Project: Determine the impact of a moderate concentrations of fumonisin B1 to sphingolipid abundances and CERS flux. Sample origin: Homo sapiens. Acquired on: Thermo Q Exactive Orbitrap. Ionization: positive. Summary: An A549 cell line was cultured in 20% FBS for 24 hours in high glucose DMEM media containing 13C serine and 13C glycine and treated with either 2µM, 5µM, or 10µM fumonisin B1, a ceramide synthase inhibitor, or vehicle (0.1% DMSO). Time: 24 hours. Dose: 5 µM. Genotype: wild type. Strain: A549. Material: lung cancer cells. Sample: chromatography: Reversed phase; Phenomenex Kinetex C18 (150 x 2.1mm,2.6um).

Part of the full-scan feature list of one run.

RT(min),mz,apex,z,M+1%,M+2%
1.02,297.083,1.9e5,1,5,11
1.08,321.008,1.9e5,1,6,-
1.10,352.935,2.2e5,-,-,-
1.17,320.170,6.4e5,1,15,-
1.17,237.029,4.3e5,1,4,-
1.17,392.192,1.5e5,-,-,-
1.25,309.591,3.6e5,-,-,-
1.25,307.083,2.2e5,2,41,-
1.26,371.316,1.6e5,1,23,-
1.27,308.087,1.3e6,2,31,-
1.27,310.088,1.5e5,2,20,-
1.28,608.089,4.9e5,1,18,5
1.28,305.098,1.9e5,1,16,-
1.29,613.160,5.6e5,1,36,-
1.29,322.077,5.4e5,1,12,2
1.29,310.113,2.7e5,1,14,-
1.29,664.117,4.9e5,1,27,11
1.29,272.080,2.9e5,1,8,5
1.29,282.118,1.7e5,1,14,-
1.30,345.087,3.7e5,1,19,4
1.30,270.064,3.2e5,1,6,-
1.31,630.071,2.5e5,1,17,7
1.31,245.063,1.8e5,-,-,-
1.31,327.080,1.8e5,1,15,-
1.31,635.141,1.7e5,1,44,-
1.31,289.089,1.6e5,1,21,-
1.32,639.155,1.8e6,1,17,6
1.32,637.148,1.1e6,1,30,-
1.32,344.059,3.8e5,1,12,-
1.32,252.108,1.8e5,1,9,-
1.33,310.057,1.6e6,1,7,4
1.33,331.111,6.1e5,1,13,20
1.33,294.062,1.6e5,-,-,-
1.34,661.137,7.8e5,1,17,8
1.34,659.130,5.4e5,1,28,-
1.35,332.039,1.3e6,1,8,-
1.35,683.119,6.2e5,1,16,-
1.35,242.100,5.0e5,1,10,-
1.35,681.112,4.3e5,1,27,-
1.35,705.101,3.1e5,1,22,-
1.35,703.094,2.1e5,1,34,-
1.36,389.997,4.7e5,-,-,-
1.36,447.956,3.1e5,-,-,-
1.36,375.036,2.5e5,-,-,-
1.36,374.032,1.8e5,2,29,-
1.36,391.994,1.6e5,-,-,-
1.36,331.921,2.8e5,-,-,-
1.36,449.953,1.8e5,-,-,-
1.36,318.970,1.6e5,-,-,-
1.37,271.965,1.3e6,1,6,29
1.37,329.923,5.0e5,-,-,-
1.37,383.116,4.2e5,1,15,-
1.37,447.838,3.1e5,-,-,-
1.37,338.051,1.8e5,-,-,-
1.38,387.882,3.5e5,-,-,-
1.38,389.879,3.0e5,-,-,-
1.38,445.841,2.5e5,-,-,-
1.38,505.797,2.1e5,-,-,-
1.38,404.015,1.6e5,1,25,-
1.38,376.928,1.6e5,-,-,-
1.38,505.915,1.6e5,-,-,-
1.39,374.735,1.6e6,-,-,-
1.39,370.741,9.8e5,-,-,-
1.39,376.732,6.5e5,-,-,-
1.39,494.843,2.0e5,-,-,-
1.41,343.862,2.3e5,-,-,-
1.41,248.999,1.6e5,-,-,-
1.42,372.738,1.9e6,-,-,-
1.42,314.779,1.8e6,-,-,-
1.42,430.697,1.8e6,-,-,-
1.42,432.694,1.7e6,-,-,-
1.42,312.782,1.2e6,-,-,-
1.42,490.653,1.1e6,-,-,-
1.42,488.656,1.0e6,-,-,-
1.42,434.691,8.8e5,-,-,-
1.42,428.700,7.2e5,-,-,-
1.42,492.650,6.9e5,-,-,-
1.42,548.611,6.7e5,-,-,-
1.42,546.614,6.2e5,-,-,-
1.42,550.608,6.0e5,-,-,-
1.42,606.570,5.2e5,-,-,-
1.42,608.567,5.1e5,-,-,-
1.42,318.773,3.7e5,-,-,-
1.42,604.573,3.6e5,-,-,-
1.42,285.903,3.1e5,-,-,-
1.42,261.011,2.7e5,-,-,-
1.42,494.647,2.7e5,-,-,-
1.42,436.688,2.3e5,-,-,-
1.42,610.564,2.2e5,-,-,-
1.42,664.529,2.2e5,-,-,-
1.42,666.526,2.1e5,-,-,-
1.42,544.617,2.0e5,-,-,-
1.42,403.817,2.0e5,-,-,-
1.42,378.925,1.7e5,-,-,-
1.43,258.818,1.8e6,-,-,-
1.43,316.776,1.1e6,-,-,-
1.43,486.659,3.8e5,-,-,-
1.43,552.605,2.5e5,-,-,-
1.43,570.659,2.1e5,-,-,-
1.43,448.668,4.6e5,-,-,-
1.44,454.741,5.6e5,-,-,-
1.44,260.815,3.7e5,-,-,-
1.44,458.735,1.9e5,-,-,-
1.44,397.147,1.7e5,-,-,-
1.45,390.709,5.0e5,-,-,-
1.45,536.745,4.8e5,-,-,-
1.45,512.700,3.7e5,-,-,-
1.45,452.744,2.9e5,-,-,-
1.45,508.624,2.6e5,-,-,-
1.45,572.656,2.4e5,-,-,-
1.45,562.588,2.0e5,-,-,-
1.45,624.541,1.8e5,-,-,-
1.45,306.958,1.7e5,-,-,-
1.45,734.665,1.6e5,-,-,-
1.46,514.697,3.2e5,-,-,-
1.46,596.700,3.1e5,-,-,-
1.46,386.715,3.1e5,-,-,-
1.46,594.703,2.9e5,-,-,-
1.47,325.126,1.2e6,1,14,-
1.47,394.786,5.6e5,-,-,-
1.47,232.154,4.4e5,-,-,-
1.47,444.674,2.3e5,-,-,-
1.47,345.859,2.1e5,-,-,-
1.47,400.777,2.0e5,-,-,-
1.47,566.582,2.0e5,-,-,-
1.47,736.662,1.8e5,-,-,-
1.47,630.615,1.7e5,-,-,-
1.48,418.830,9.8e5,-,-,-
1.48,338.824,8.9e5,-,-,-
1.48,478.786,6.7e5,-,-,-
1.48,272.795,6.2e5,-,-,-
1.48,422.824,5.6e5,-,-,-
1.48,388.712,5.6e5,-,-,-
1.48,480.783,4.7e5,-,-,-
1.48,330.753,4.0e5,-,-,-
1.48,506.627,3.8e5,-,-,-
1.48,504.630,3.3e5,-,-,-
1.48,564.585,2.9e5,-,-,-
1.48,450.665,2.8e5,-,-,-
1.48,328.756,2.1e5,-,-,-
1.48,654.659,2.0e5,-,-,-
1.48,516.694,2.0e5,-,-,-
1.48,510.703,1.8e5,-,-,-
1.49,304.910,1.1e6,-,-,-
1.49,398.780,5.6e5,-,-,-
1.49,340.821,4.9e5,-,-,-
1.49,446.671,4.6e5,-,-,-
1.49,456.738,4.4e5,-,-,-
1.49,274.792,2.6e5,-,-,-
1.49,332.750,2.3e5,-,-,-
1.49,622.544,2.0e5,-,-,-
1.49,287.900,1.8e5,-,-,-
1.49,540.739,1.7e5,-,-,-
1.50,278.868,1.4e6,-,-,-
1.50,220.910,1.4e6,-,-,-
1.50,420.827,1.3e6,-,-,-
1.50,362.868,1.1e6,-,-,-
1.50,396.783,9.1e5,-,-,-
1.50,336.827,6.8e5,-,-,-
1.50,560.789,6.2e5,-,-,-
1.50,620.745,3.7e5,-,-,-
1.50,538.742,3.6e5,-,-,-
1.50,676.706,3.0e5,-,-,-
1.50,700.751,2.8e5,-,-,-
1.50,534.748,2.5e5,-,-,-
1.50,241.068,2.3e5,-,-,-
1.50,410.759,2.1e5,-,-,-
1.50,636.719,1.8e5,-,-,-
1.50,356.795,1.6e5,-,-,-
1.50,280.865,1.3e6,-,-,-
1.50,222.907,1.2e6,-,-,-
1.50,476.789,4.6e5,-,-,-
1.50,270.798,4.6e5,-,-,-
1.50,504.827,3.9e5,-,-,-
1.50,642.792,3.9e5,-,-,-
1.50,354.798,2.9e5,-,-,-
1.50,414.754,2.7e5,-,-,-
1.50,640.795,2.4e5,-,-,-
1.50,470.715,2.3e5,-,-,-
1.50,261.131,2.1e5,-,-,-
1.50,392.706,2.1e5,-,-,-
1.50,287.939,1.8e5,-,-,-
1.50,348.013,1.7e5,-,-,-
1.50,482.780,1.7e5,-,-,-
1.50,610.677,1.6e5,-,-,-
1.51,302.913,1.7e6,-,-,-
1.51,444.872,1.4e6,-,-,-
1.51,502.830,8.2e5,-,-,-
1.51,436.801,4.9e5,-,-,-
1.51,282.862,3.8e5,-,-,-
1.51,412.757,3.3e5,-,-,-
1.51,294.842,3.2e5,-,-,-
1.51,494.760,3.2e5,-,-,-
1.51,586.831,3.1e5,-,-,-
1.51,516.808,2.8e5,-,-,-
1.51,644.789,2.6e5,-,-,-
1.51,492.763,2.2e5,-,-,-
1.51,224.904,2.1e5,-,-,-
1.51,554.716,2.1e5,-,-,-
1.51,616.751,2.0e5,-,-,-
1.51,552.719,2.0e5,-,-,-
1.51,352.801,1.9e5,-,-,-
1.51,652.662,1.9e5,-,-,-
1.51,246.170,1.8e5,-,-,-
1.51,530.671,1.8e5,-,-,-
1.51,612.674,1.7e5,-,-,-
1.51,598.697,1.7e5,-,-,-
1.51,726.792,1.7e5,-,-,-
1.52,500.833,6.5e5,-,-,-
1.52,245.957,5.8e5,-,-,-
1.52,562.786,3.9e5,-,-,-
1.52,618.748,3.9e5,-,-,-
1.52,558.792,3.4e5,-,-,-
1.52,364.866,3.3e5,-,-,-
1.52,496.757,2.2e5,-,-,-
1.52,472.713,2.1e5,-,-,-
1.52,634.722,2.1e5,-,-,-
1.52,520.802,2.1e5,-,-,-
1.52,528.674,1.7e5,-,-,-
1.52,306.907,1.7e5,-,-,-
1.52,424.821,1.6e5,-,-,-
1.53,230.938,4.8e5,-,-,-
1.54,442.875,1.4e6,-,-,-
1.54,274.964,2.5e5,-,-,-
1.54,678.703,2.3e5,-,-,-
1.54,698.754,1.5e5,-,-,-
1.55,360.871,1.1e6,-,-,-
1.55,376.845,3.7e5,-,-,-
1.55,434.804,3.7e5,-,-,-
1.55,320.884,3.2e5,-,-,-
1.55,296.839,3.2e5,-,-,-
1.55,716.725,1.5e5,-,-,-
1.56,584.834,5.7e5,-,-,-
1.56,438.798,2.8e5,-,-,-
1.56,702.748,2.4e5,-,-,-
1.57,238.881,6.0e5,-,-,-
1.57,460.846,5.3e5,-,-,-
1.57,574.766,1.7e5,-,-,-
1.57,660.763,1.6e5,-,-,-
1.57,236.884,8.7e5,-,-,-
1.57,582.837,5.1e5,-,-,-
1.57,378.842,4.4e5,-,-,-
1.57,296.009,2.2e5,-,-,-
1.57,658.766,2.1e5,-,-,-
1.57,462.843,2.1e5,-,-,-
1.57,388.910,2.1e5,-,-,-
1.57,722.798,1.9e5,-,-,-
1.57,602.805,1.8e5,-,-,-
1.57,232.935,1.7e5,-,-,-
1.58,524.878,8.7e5,1,12,101
1.58,328.954,7.0e5,-,-,-
1.58,446.869,4.4e5,-,-,-
1.58,576.763,2.9e5,-,-,-
1.58,528.872,2.5e5,-,-,-
1.60,458.849,5.5e5,-,-,-
1.60,664.840,3.8e5,-,-,-
1.60,518.804,3.7e5,-,-,-
1.60,724.795,3.2e5,-,-,-
1.60,682.811,2.4e5,-,-,-
1.60,401.913,2.1e5,-,-,-
1.60,309.948,1.8e5,-,-,-
1.61,608.878,5.9e5,-,-,-
1.61,402.887,4.9e5,-,-,-
1.61,318.887,4.9e5,-,-,-
1.61,666.837,4.2e5,1,17,46
1.61,542.849,3.9e5,-,-,-
1.61,403.910,2.1e5,-,-,-
1.61,740.769,1.8e5,-,-,-
1.62,548.922,1.2e6,1,11,-
1.62,394.945,2.5e5,-,-,-
1.62,225.035,1.6e5,-,-,-
1.63,540.852,3.9e5,-,-,-
1.63,598.811,2.5e5,-,-,-
1.63,746.843,2.1e5,-,-,-
1.63,247.954,2.0e5,-,-,-
1.63,578.760,1.9e5,-,-,-
1.63,470.913,1.8e5,-,-,-
1.64,400.890,7.8e5,-,-,-
1.64,299.009,6.0e5,-,-,-
1.64,287.993,2.6e5,-,-,-
1.64,425.958,1.7e5,-,-,-
1.64,704.858,1.7e5,-,-,-
1.65,550.919,6.7e5,-,-,-
1.65,606.881,6.4e5,1,13,-
1.65,690.881,3.6e5,1,24,-
1.65,264.014,3.6e5,-,-,-
1.65,221.042,2.7e5,-,-,-
1.65,344.928,2.5e5,-,-,-
1.66,262.925,1.7e6,-,-,-
1.66,410.957,1.2e6,-,-,-
1.66,482.893,7.2e5,1,11,67
1.66,600.807,3.3e5,-,-,-
1.66,624.852,3.1e5,-,-,-
1.66,748.840,2.1e5,-,-,-
1.66,316.028,2.0e5,-,-,-
1.66,343.955,1.8e5,-,-,-
1.67,296.066,1.2e6,1,9,7
1.67,630.926,7.8e5,-,-,-
1.67,632.922,4.8e5,-,-,-
1.67,426.932,4.1e5,-,-,-
1.67,646.899,3.7e5,-,-,-
1.67,491.967,3.5e5,-,-,-
1.67,566.893,3.5e5,-,-,-
1.67,508.935,3.5e5,-,-,-
1.67,333.992,2.5e5,-,-,-
1.67,610.875,1.8e5,-,-,-
1.68,688.884,3.6e5,-,-,-
1.68,246.095,2.1e5,-,-,-
1.70,572.967,1.8e6,-,-,-
1.70,424.934,1.1e6,1,10,-
1.70,285.996,7.6e5,-,-,-
1.70,712.929,4.7e5,-,-,-
1.70,656.967,2.9e5,-,-,-
1.70,622.855,2.6e5,-,-,-
1.70,706.855,2.2e5,-,-,-
1.70,655.973,1.5e5,-,-,-
1.70,492.961,9.4e5,-,-,-
1.70,276.902,6.3e5,-,-,-
1.70,588.941,6.1e5,-,-,-
1.70,409.964,3.5e5,-,-,-
1.70,558.951,1.9e5,-,-,-
1.71,506.938,9.0e5,-,-,-
1.71,730.900,1.6e5,-,-,-
1.72,355.046,3.5e5,-,-,-
1.73,362.095,8.3e5,-,-,-
1.73,474.047,5.2e5,-,-,-
1.73,450.002,3.3e5,-,-,-
1.73,476.948,2.6e5,-,-,-
1.73,278.899,2.5e5,-,-,-
1.73,326.056,2.1e5,-,-,-
1.73,440.908,2.0e5,-,-,-
1.73,378.069,1.8e5,-,-,-
1.74,654.970,1.0e6,-,-,-
1.74,342.931,7.1e5,-,-,-
1.74,392.044,6.4e5,-,-,-
1.74,340.072,5.4e5,-,-,-
1.74,564.896,5.1e5,-,-,-
1.74,670.944,4.2e5,1,19,39
1.74,270.957,3.6e5,-,-,-
1.74,714.926,2.9e5,-,-,-
1.74,648.896,2.7e5,-,-,-
1.74,590.938,2.5e5,-,-,-
1.74,728.902,1.9e5,-,-,-
1.74,444.099,1.6e5,-,-,-
1.75,679.014,1.5e6,-,-,-
1.75,612.985,7.0e5,1,18,-
1.75,574.964,5.9e5,-,-,-
1.75,736.973,5.0e5,1,22,36
1.75,367.999,2.5e5,-,-,-
1.75,464.953,2.2e5,-,-,-
1.75,532.006,2.2e5,-,-,-
1.75,261.931,2.2e5,-,-,-
1.75,258.069,1.7e5,-,-,-
1.76,310.040,1.2e6,-,-,-
1.76,556.050,2.2e5,-,-,-
1.76,664.999,1.9e5,-,-,-
1.76,353.006,1.6e5,-,-,-
1.77,530.982,1.5e6,1,13,6
1.77,418.989,7.2e5,1,11,-
1.77,500.992,5.8e5,1,16,-
1.77,546.956,1.5e5,-,-,-
1.77,326.014,1.5e5,-,-,-
1.77,582.996,4.1e5,-,-,-
1.77,694.988,3.7e5,-,-,-
1.77,573.970,2.2e5,-,-,-
1.78,680.018,2.8e5,-,-,-
1.78,241.105,2.0e5,-,-,-
1.78,374.056,1.7e5,-,-,-
1.79,284.993,2.1e5,-,-,-
1.81,352.005,8.8e5,-,-,-
1.81,531.003,2.4e5,-,-,-
1.81,434.963,1.9e5,-,-,-
1.81,449.000,1.8e5,-,-,-
1.81,312.093,1.8e5,-,-,-
1.82,336.986,5.2e5,-,-,-
1.82,309.131,4.7e5,-,-,-
1.82,382.950,2.9e5,-,-,-
1.82,269.099,2.6e5,-,-,-
1.82,449.982,2.5e5,-,-,-
1.82,327.084,1.7e5,-,-,-
1.83,228.037,8.6e5,1,8,-
1.83,368.974,2.0e5,-,-,-
1.83,225.110,1.7e5,-,-,-
1.84,311.089,1.1e6,-,-,-
1.84,300.946,5.0e5,-,-,-
1.84,292.960,2.9e5,-,-,-
1.84,311.110,2.0e5,-,-,-
1.84,299.089,4.7e5,1,14,-
1.84,325.105,3.0e5,1,17,-
1.84,255.120,2.3e5,-,-,-
1.84,242.962,1.7e5,-,-,-
1.85,225.073,2.6e5,-,-,-
1.86,295.115,1.3e6,-,-,-
1.86,353.157,5.2e5,-,-,-
1.86,226.988,4.4e5,-,-,-
1.86,369.131,4.1e5,1,20,-
1.86,271.115,3.7e5,-,-,-
1.86,281.079,2.0e5,-,-,-
1.86,411.199,1.8e5,-,-,-
1.87,285.110,1.7e5,-,-,-
